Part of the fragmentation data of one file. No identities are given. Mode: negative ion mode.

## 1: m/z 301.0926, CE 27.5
93.0333 7
121.0283 9
139.0390 100
140.0424 2

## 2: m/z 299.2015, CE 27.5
59.0125 1
217.0019 1
299.2014 100

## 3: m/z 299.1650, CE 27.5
59.0125 5
117.0334 14
119.0491 3
121.0284 4
145.0285 68
146.0322 2
163.0390 2
217.0025 5
284.0326 2
299.1650 100

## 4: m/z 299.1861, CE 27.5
59.0124 8
85.0281 4
96.9587 3
97.0646 13
99.0804 5
139.1118 5
143.0704 8
149.0961 4
155.1064 6
183.1018 28
201.1126 15
217.0020 6
263.1646 4
299.1861 100

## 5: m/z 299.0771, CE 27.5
69.9428 5
93.0333 55
137.0233 100
138.0267 3
138.0549 8

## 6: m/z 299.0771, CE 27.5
136.0154 2
137.0234 100
138.0266 3
299.0774 7

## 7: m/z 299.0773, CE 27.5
71.0114 2
93.0333 6
136.0156 3
137.0234 100
138.0269 2
299.0790 7

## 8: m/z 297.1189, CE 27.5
59.0125 100
71.0125 62
72.9917 6
73.0282 5
85.0282 19
89.0231 78
101.0232 40
113.0233 22
119.0339 31
135.0653 21
143.0341 5
161.0445 22
179.0551 27
297.1188 39

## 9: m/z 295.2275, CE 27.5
59.0125 6
96.9585 1
111.0802 3
113.0958 3
135.1168 1
157.0860 55
158.0889 2
195.1383 8
196.1423 1
209.1539 2
277.2170 54
278.2203 4
295.2276 100

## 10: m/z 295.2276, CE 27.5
59.0126 2
125.0959 1
127.1121 1
141.1273 1
155.1061 1
171.1018 31
172.1048 1
183.1017 5
195.1381 3
277.2170 40
278.2202 4
295.2277 100

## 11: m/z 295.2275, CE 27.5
59.0125 12
70.8938 3
71.0125 2
89.0231 2
96.9586 3
101.0232 2
133.0495 2
171.1018 45
172.1055 3
173.1071 2
215.1066 2
277.2171 62
278.2213 6
295.2274 100

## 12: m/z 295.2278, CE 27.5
57.0332 1
59.0125 7
71.0126 2
96.9590 6
98.9547 18
98.9630 4
113.0960 3
179.1436 1
183.1381 3
195.1385 28
196.1413 1
277.2170 27
278.2216 1
295.2277 100

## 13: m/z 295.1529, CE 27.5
59.0126 18
96.9591 2
183.1384 17
195.1384 17
213.1492 100
214.1528 5
235.1313 3
267.1212 2

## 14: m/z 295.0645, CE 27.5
59.0125 10
79.9560 26
80.9639 19
89.0235 3
95.9516 2
96.9588 100
131.0704 3
134.0461 26
163.0394 4
171.0810 6
173.0961 16
187.1118 3
215.1071 44
295.0642 32

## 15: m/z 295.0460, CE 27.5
59.0125 6
69.9066 3
79.9562 5
80.9640 4
87.0074 10
96.9588 11
103.0024 3
112.9868 7
119.0491 71
120.0526 2
149.0081 11
163.0391 100
164.0422 4
215.1069 5

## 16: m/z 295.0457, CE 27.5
56.0822 3
59.0125 10
72.9918 3
84.0693 3
87.0075 8
89.0236 3
96.9588 5
112.9868 9
115.0022 3
119.0491 69
149.0079 7
163.0392 100
164.0424 4
215.1070 4

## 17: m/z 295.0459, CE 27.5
59.0125 11
71.0124 4
72.9916 4
79.9561 3
87.0076 9
89.0230 4
96.9591 8
103.0026 3
112.9872 9
119.0492 71
149.0080 10
163.0391 100
164.0425 3
215.1073 5

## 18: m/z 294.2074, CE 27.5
59.0125 6
68.0240 9
68.0492 5
94.0283 5
96.9588 4
153.1275 8
169.1588 6
181.1589 5
195.1748 17
222.1857 94
223.1893 6
250.2173 100
251.2204 7
294.2076 67

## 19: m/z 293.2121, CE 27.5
57.0332 5
59.0125 6
68.0240 6
71.0125 5
113.0960 20
152.9165 2
166.9096 4
167.1066 2
195.1384 3
210.8997 2
220.1461 12
221.1539 23
236.1049 16
293.2119 100

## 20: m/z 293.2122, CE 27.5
57.0332 1
59.0125 1
179.1429 1
195.1384 15
196.1443 2
205.1242 1
211.2398 1
223.1335 13
228.1348 2
256.1316 5
275.2014 11
276.0105 1
293.2123 100

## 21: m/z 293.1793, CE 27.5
79.9560 2
96.9589 100
293.1793 72

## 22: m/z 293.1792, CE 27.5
79.9560 2
96.9588 100
293.1791 76

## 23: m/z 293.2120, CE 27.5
59.0124 3
121.1012 52
171.1018 80
172.1051 4
183.1385 2
185.1171 5
231.2112 7
275.2013 100
276.2051 9
293.2121 67

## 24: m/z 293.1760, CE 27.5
71.0125 9
177.0912 6
192.1149 7
205.1228 7
218.0943 2
220.1463 48
221.1541 100
222.1577 7
236.1050 73
237.1090 4
293.1758 8

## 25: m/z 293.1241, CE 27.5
59.0125 39
71.0125 20
85.0283 5
85.0646 20
87.0075 4
89.0231 19
96.9587 2
101.0232 14
113.0232 8
113.0600 4
115.0754 3
119.0338 8
131.0703 71
293.1241 100

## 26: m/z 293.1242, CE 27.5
59.0125 35
68.0240 5
71.0125 22
72.9919 2
85.0282 4
85.0646 12
87.0075 3
89.0231 22
101.0233 12
113.0230 8
113.0596 4
119.0337 8
131.0703 59
293.1241 100

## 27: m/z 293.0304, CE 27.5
87.0075 8
109.0283 24
133.0285 10
135.0443 37
137.0233 12
139.0028 21
159.0441 8
161.0234 32
163.0392 45
191.0344 29
219.0294 100
231.0296 18
275.0937 7
293.0302 59

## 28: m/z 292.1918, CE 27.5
59.0124 4
68.0240 20
71.0125 2
156.1384 100
157.1421 4
166.9098 4
200.1286 6
210.8992 3
220.1464 5
221.1542 9
236.1049 8

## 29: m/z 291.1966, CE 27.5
68.0241 2
73.0282 59
291.1965 100

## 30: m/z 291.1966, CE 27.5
59.0123 10
68.0240 22
73.0278 4
97.0646 78
121.0278 6
171.1017 8
183.1389 3
193.1226 24
209.0448 4
211.1334 50
212.1367 4
263.1997 3
273.1867 5
291.1966 100

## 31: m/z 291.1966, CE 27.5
59.0125 6
68.0241 7
71.0489 31
97.0647 11
121.0286 2
181.1225 2
195.1385 1
207.1387 3
209.0444 2
219.1385 4
235.1696 3
247.2068 3
273.1855 2
291.1966 100

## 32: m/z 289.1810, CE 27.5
59.0125 1
71.0490 1
229.1591 4
230.1630 1
257.1544 8
258.1568 1
289.1809 100

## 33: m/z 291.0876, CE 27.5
68.0242 4
96.9590 2
117.0335 3
119.0492 100
120.0528 3
145.0285 7
163.0392 90
164.0425 4
291.0875 9

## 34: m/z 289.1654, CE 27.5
57.0332 9
59.0125 100
83.0124 2
83.0490 5
84.0204 5
85.0282 76
109.0647 3
111.0440 5
135.0441 3
179.0340 2
271.1556 3
289.1655 62

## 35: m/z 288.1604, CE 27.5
59.0125 5
81.0332 1
92.0494 1
93.0334 2
108.0443 5
109.0283 5
134.0237 39
135.0317 10
136.0393 39
137.0232 1
148.0394 1
149.0470 1
176.0344 4
288.1603 100

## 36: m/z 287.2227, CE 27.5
59.0126 2
99.0803 1
109.0646 1
129.0908 1
141.1275 2
155.1426 1
241.2164 1
243.1750 1
269.2122 3
285.2069 2
287.2226 100

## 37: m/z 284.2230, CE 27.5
74.0234 100
240.2330 3
284.2232 43

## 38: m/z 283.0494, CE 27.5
58.9948 23
59.0125 8
71.0126 12
73.0282 2
85.0281 5
87.0075 12
89.0232 5
101.0232 6
102.9847 100
113.0234 4
161.0446 5
249.0614 5
283.0494 19

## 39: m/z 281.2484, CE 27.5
70.0113 1
70.0153 1
281.2484 100

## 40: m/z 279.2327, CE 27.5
59.0126 1
279.2328 100

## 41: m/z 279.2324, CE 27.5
59.0124 1
96.9588 10
279.2327 100

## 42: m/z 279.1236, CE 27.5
57.0332 86
59.0124 5
96.9588 5
109.0647 7
121.1010 8
125.0600 4
173.1331 4
175.1120 10
191.1434 20
217.1228 9
234.0529 4
235.1334 100
236.1371 6
279.1236 65

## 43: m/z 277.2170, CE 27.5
59.0125 2
71.0123 1
259.2060 1
277.2171 100

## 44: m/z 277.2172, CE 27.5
59.0126 2
71.0125 1
259.2062 1
275.2007 1
277.2171 100

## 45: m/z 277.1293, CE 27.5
59.0125 100
71.0125 10
73.0281 4
85.0283 6
87.0077 6
96.9589 4
101.0234 8
108.0440 5
119.0491 4
145.0282 5
147.0442 7
175.0388 5
203.0341 10
235.1185 9

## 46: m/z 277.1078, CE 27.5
60.9916 5
83.0488 5
111.0440 19
121.0648 6
123.0442 8
135.0806 6
169.1019 8
171.1170 21
187.1117 12
189.1274 20
215.1070 46
233.1176 80
234.1208 6
277.1077 100

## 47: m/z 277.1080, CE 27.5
57.0331 5
60.9917 5
83.0490 7
111.0442 13
121.0644 7
135.0810 8
169.1018 8
171.1171 29
187.1120 17
189.1279 19
215.1072 46
233.1181 89
234.1224 7
277.1080 100

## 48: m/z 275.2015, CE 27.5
55.9727 1
59.0126 8
71.0125 2
116.9271 2
129.0532 1
133.0122 1
177.1633 2
231.2113 10
275.2014 100

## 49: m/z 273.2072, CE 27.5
58.0046 2
59.0125 3
71.0124 1
71.0489 13
83.0490 1
87.0436 2
101.0595 11
155.1432 21
185.1538 4
197.1904 2
227.2008 8
255.1958 7
271.1927 1
273.2072 100

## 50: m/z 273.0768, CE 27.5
148.0156 5
161.0235 11
174.0314 4
176.0105 11
189.0186 5
190.0263 16
201.0186 30
202.0263 10
215.0344 22
216.0073 5
216.0419 16
245.0815 100
246.0851 7
273.0767 81

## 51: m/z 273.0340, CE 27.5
79.9559 3
96.9589 6
193.0764 100
194.0796 7
273.0339 93

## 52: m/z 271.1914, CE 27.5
59.0125 1
108.0203 2
109.0286 2
125.0234 2
188.8523 2
209.1904 59
210.1941 3
227.2013 2
253.1805 39
254.1834 2
271.1914 100

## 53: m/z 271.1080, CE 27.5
75.0075 11
171.1020 7
172.1054 6
183.1382 20
195.1382 14
198.1496 6
213.1490 95
228.0428 9
228.1601 59
229.1440 23
253.1266 8
255.0302 9
256.0375 42
271.1089 100

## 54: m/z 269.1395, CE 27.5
59.0125 100
96.9590 4
99.0439 3
165.1275 6
186.9554 3
207.1385 17
209.1175 21
225.1492 10
251.1285 10
269.1393 76

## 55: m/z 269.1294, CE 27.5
59.0123 2
62.9627 2
90.9700 2
120.0441 2
186.8553 2
186.9554 8
211.0862 4
225.1022 5
226.9322 3
239.0824 4
241.1341 3
253.0979 3
254.1058 13
269.1293 100

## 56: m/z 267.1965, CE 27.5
59.0125 2
70.0104 2
70.0144 1
71.0125 1
81.9521 1
96.9589 4
97.9582 1
98.9547 25
98.9629 4
181.1595 2
207.1750 2
223.2062 2
249.1866 1
267.1965 100

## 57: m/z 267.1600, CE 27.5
57.0330 3
59.0125 2
59.9839 1
69.0333 5
71.0125 2
73.0282 2
83.0489 3
85.0282 2
113.0594 2
135.1171 3
153.0910 13
179.1068 33
249.1499 4
267.1599 100

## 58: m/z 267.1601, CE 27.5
57.0332 5
83.0489 3
97.0645 2
121.1013 1
123.0804 1
135.0805 3
179.1434 1
187.1487 1
205.1591 52
206.1623 3
221.1542 1
223.1697 14
249.1490 4
267.1599 100

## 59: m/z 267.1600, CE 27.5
57.0330 3
59.0125 2
59.9839 1
69.0333 5
71.0125 2
73.0282 2
83.0489 3
85.0282 2
113.0594 2
135.1171 3
153.0910 13
179.1068 33
249.1499 4
267.1599 100

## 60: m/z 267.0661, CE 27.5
59.0124 4
71.0124 3
85.0280 2
121.0283 4
197.0600 100
198.0636 5
209.0441 2
223.0755 5
267.0660 31

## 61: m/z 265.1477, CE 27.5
96.9589 100
265.1477 75

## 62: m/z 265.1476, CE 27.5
79.9559 2
96.9588 100
265.1475 78

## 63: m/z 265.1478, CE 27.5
79.9560 2
96.9589 100
265.1478 79

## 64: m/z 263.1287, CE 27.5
73.0282 100
139.0757 5
201.1278 2
219.1384 50
220.1416 3
245.1173 4
263.1286 78

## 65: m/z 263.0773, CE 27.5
59.0125 100
73.0282 4
219.1389 3

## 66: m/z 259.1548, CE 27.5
59.0123 5
78.9577 5
79.9560 8
83.0490 7
84.0204 3
96.9587 24
96.9684 3
101.0235 3
163.1119 5
165.1278 3
197.0963 3
209.1176 100
210.1209 6
227.1282 8

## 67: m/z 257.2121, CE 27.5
209.1904 4
211.2062 65
212.2099 5
221.8424 2
239.2009 1
257.2121 100

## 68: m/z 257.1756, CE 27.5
57.0332 4
59.0125 29
71.0125 23
71.0489 10
73.0282 21
83.0488 7
96.9589 7
97.0282 8
99.0441 3
101.0596 17
115.0391 3
145.0495 12
239.1647 19
257.1755 100

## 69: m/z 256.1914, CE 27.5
74.0234 100
212.2014 4
219.8443 2
256.1917 42

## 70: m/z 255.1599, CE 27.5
59.0125 100
195.1383 27
213.1490 10

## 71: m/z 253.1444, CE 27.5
57.0331 9
59.0125 71
69.0333 11
97.0646 21
109.0645 11
111.0804 83
135.0803 10
141.0548 100
143.0709 14
155.0704 16
173.1332 16
191.1437 22
235.1335 21
253.1441 53

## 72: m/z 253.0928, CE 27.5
59.0125 100
71.0125 21
72.9920 2
73.0281 2
85.0285 3
87.0073 4
89.0231 16
101.0233 15
113.0233 8
119.0340 3
161.0447 10
171.1016 6
193.0709 10
253.0921 20

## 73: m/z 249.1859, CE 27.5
59.0124 4
71.0128 1
83.0490 1
131.1342 1
154.8236 1
177.1662 1
205.1247 1
205.1591 6
205.1953 1
206.1633 1
231.1752 1
247.1710 1
249.1858 100

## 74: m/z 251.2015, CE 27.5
59.0125 3
71.0124 1
83.0490 1
88.8758 1
233.1907 1
251.2014 100

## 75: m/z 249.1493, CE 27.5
189.1277 2
205.1592 59
206.1630 4
249.1494 100

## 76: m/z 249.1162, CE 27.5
79.9557 3
96.9588 100
249.1162 64

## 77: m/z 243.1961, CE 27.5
59.0125 100
243.1961 32

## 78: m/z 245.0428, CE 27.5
59.0125 6
69.9074 4
71.0125 2
72.9918 4
78.9577 100
89.0232 3
96.9682 7
101.0231 5
119.0339 4
152.9588 2
152.9948 72
170.9691 5
171.0054 31
245.0428 70

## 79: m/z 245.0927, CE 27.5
58.0285 24
70.0285 17
72.0078 5
74.0234 100
98.0235 26
116.0343 23
116.0493 35
130.0650 4
142.0651 8
159.0915 6
201.1030 7
203.0819 82
204.0856 5
245.0927 61

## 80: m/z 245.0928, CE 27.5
58.0285 25
70.0285 16
72.0077 5
74.0234 100
98.0235 23
116.0342 32
116.0493 33
130.0651 5
142.0652 8
159.0918 6
201.1025 10
203.0819 93
204.0851 6
245.0927 85

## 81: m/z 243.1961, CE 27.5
59.0124 2
110.0237 5
183.0809 3
195.1741 4
197.1905 70
198.1938 6
199.1126 5
200.0566 2
225.1853 2
243.1962 100

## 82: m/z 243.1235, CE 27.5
71.0489 2
97.0282 3
99.0075 16
125.0959 4
155.1429 2
163.1121 5
181.1226 17
199.1123 5
199.1332 17
207.1019 30
208.1053 2
225.1126 60
226.1161 5
243.1234 100

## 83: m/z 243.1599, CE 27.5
181.1590 39
182.1629 3
183.0806 2
199.1116 1
225.1491 47
226.1528 4
243.1599 100

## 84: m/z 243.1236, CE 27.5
71.0490 5
97.0283 7
99.0076 27
110.0362 4
125.0964 8
142.0261 4
163.1119 11
181.1226 31
199.1332 24
207.1020 59
208.1057 5
225.1127 100
226.1168 7
243.1235 89

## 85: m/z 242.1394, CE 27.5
82.0649 2
110.0235 2
170.1541 15
172.0520 2
183.0805 4
198.1492 100
199.1121 6
199.1520 8
226.0261 2
242.1384 4

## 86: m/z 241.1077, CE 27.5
69.0333 4
71.0489 5
153.1274 3
179.1069 8
197.1176 100
198.1208 8
223.0964 3
226.0631 3
241.1078 73

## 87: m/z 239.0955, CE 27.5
59.0125 4
79.9559 3
96.9589 71
179.0551 3
239.0954 100

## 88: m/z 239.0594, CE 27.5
59.0125 8
74.9894 10
91.0208 10
93.0001 7
149.0087 4
179.0555 6
206.9964 2
223.0279 100
224.0284 12

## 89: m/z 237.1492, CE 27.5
59.0125 100
69.0333 20
71.0125 6
78.9577 9
85.0282 6
97.0646 40
101.0232 6
121.1011 7
123.0804 40
147.1170 9
175.1483 7
179.1069 33
219.1381 7
237.1491 91

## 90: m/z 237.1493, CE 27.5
57.0332 5
59.0125 37
71.0125 5
78.9577 4
85.0281 3
96.9589 100
101.0232 5
111.0803 3
113.0231 4
116.9273 3
125.0960 5
179.1071 6
193.1587 4
237.1489 29

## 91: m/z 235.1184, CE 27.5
55.0176 11
57.0332 16
59.0125 56
71.0125 79
72.9917 6
73.0281 34
83.0125 26
85.0282 52
95.0124 6
99.0076 13
101.0232 100
113.0232 34
161.0450 12
235.1169 11

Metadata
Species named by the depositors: Taraxacum mongolicum
Acquired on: Q Exactive
Dataset: Reference metabolome of Taraxacum mongolicum, several tissues, redundant spectra removed
